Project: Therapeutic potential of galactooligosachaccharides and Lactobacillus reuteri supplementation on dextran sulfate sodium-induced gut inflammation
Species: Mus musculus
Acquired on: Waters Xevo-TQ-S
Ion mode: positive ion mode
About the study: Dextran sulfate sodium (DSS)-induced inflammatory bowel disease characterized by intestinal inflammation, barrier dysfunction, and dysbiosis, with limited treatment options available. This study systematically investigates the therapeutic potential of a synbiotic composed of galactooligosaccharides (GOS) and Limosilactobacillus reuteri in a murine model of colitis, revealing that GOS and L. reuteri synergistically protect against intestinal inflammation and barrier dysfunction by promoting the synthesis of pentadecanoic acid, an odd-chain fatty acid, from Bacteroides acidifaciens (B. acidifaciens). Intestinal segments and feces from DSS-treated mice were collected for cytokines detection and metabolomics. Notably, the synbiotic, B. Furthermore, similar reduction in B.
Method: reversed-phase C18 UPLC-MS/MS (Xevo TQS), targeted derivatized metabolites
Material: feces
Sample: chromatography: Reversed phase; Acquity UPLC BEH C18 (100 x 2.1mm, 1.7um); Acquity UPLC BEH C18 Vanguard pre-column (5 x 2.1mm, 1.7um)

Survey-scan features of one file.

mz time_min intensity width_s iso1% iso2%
121.900 1.66 1.1e6 2 - -
272.000 1.67 7.4e3 3 - -
272.000 1.76 3.2e3 3 - -
273.000 1.77 6.9e3 2 - -
267.000 1.88 5.4e5 10 - -
272.000 1.90 6.4e3 4 - -
273.000 1.98 2.5e3 3 - -
276.100 2.03 8.9e6 9 - -
272.000 2.03 5.1e3 3 - -
272.000 2.13 1.4e4 2 - -
121.900 2.22 3.9e3 2 - -
278.000 2.24 3.0e3 4 - -
267.000 2.27 7.2e4 3 - -
